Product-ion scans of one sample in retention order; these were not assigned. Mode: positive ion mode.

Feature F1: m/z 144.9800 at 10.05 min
ms2 = {62.929: 169, 103.955: 137, 121.966: 999, 144.982: 39}

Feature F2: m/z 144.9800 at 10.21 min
ms2 = {62.929: 159, 103.955: 125, 121.966: 999, 144.982: 42}

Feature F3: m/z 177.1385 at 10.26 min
ms2 = {55.789: 37, 69.271: 34, 71.521: 35, 71.807: 38, 74.138: 33, 86.844: 37, 134.096: 59, 141.538: 36, 177.138: 999}

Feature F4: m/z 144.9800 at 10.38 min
ms2 = {62.929: 201, 103.955: 129, 121.966: 999, 144.982: 54}

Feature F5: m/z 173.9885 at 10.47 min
ms2 = {73.874: 610, 76.096: 585, 132.080: 999, 154.829: 635}

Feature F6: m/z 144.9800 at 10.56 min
ms2 = {62.929: 183, 103.955: 140, 121.966: 999, 144.982: 41}

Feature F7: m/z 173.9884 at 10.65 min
ms2 = {72.084: 668, 98.959: 943, 132.080: 999, 133.884: 892}

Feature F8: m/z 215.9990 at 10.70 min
ms2 = {77.978: 63, 83.955: 55, 87.977: 999, 106.038: 59, 173.988: 552, 190.969: 71, 213.818: 65}

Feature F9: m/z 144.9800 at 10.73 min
ms2 = {62.929: 178, 103.955: 120, 121.966: 999, 144.982: 34}

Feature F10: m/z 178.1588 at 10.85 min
ms2 = {91.912: 75, 178.159: 999}

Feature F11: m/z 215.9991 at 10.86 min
ms2 = {87.977: 999, 173.988: 347}

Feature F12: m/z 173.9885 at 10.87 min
ms2 = {62.990: 509, 132.081: 999, 139.943: 639}

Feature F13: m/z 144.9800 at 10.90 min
ms2 = {62.929: 212, 103.955: 141, 121.966: 999, 144.982: 40}

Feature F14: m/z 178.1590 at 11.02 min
ms2 = {177.138: 260, 178.098: 40, 178.122: 70, 178.159: 999}

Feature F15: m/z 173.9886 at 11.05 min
ms2 = {59.953: 210, 94.099: 216, 109.921: 229, 132.081: 999, 148.120: 214}

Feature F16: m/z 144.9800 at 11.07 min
ms2 = {62.929: 214, 103.955: 147, 121.966: 999, 144.982: 35}

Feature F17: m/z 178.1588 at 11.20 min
ms2 = {60.921: 39, 178.158: 999}

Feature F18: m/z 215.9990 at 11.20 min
ms2 = {87.977: 999, 172.961: 55, 173.989: 407}

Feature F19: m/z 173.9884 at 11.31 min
ms2 = {91.913: 595, 132.081: 999, 156.852: 673}

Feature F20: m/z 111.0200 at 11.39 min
ms2 = {52.019: 351, 55.059: 349, 62.087: 309, 69.045: 384, 70.065: 999, 72.962: 393}

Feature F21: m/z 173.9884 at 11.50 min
ms2 = {84.911: 470, 91.911: 574, 132.081: 999}

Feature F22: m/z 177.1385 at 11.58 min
ms2 = {63.913: 33, 177.138: 999}

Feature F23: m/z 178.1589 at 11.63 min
ms2 = {119.048: 61, 178.158: 999}

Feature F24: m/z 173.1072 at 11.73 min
ms2 = {172.112: 149, 173.078: 308, 173.107: 999}

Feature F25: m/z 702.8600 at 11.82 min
ms2 = {90.977: 618, 158.964: 673, 226.951: 999, 294.938: 37, 362.927: 170}

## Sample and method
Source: Rattus
Acquired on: Q Exactive
Preparation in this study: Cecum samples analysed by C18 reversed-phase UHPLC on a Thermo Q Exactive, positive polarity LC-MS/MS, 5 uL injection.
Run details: run type: standard; material: standard mix; method: C18 reversed-phase UHPLC, Q Exactive, positive mode
Dataset: SEED - Rat Cecum
Tags: SEED, CMI, rat, cecum
Accession: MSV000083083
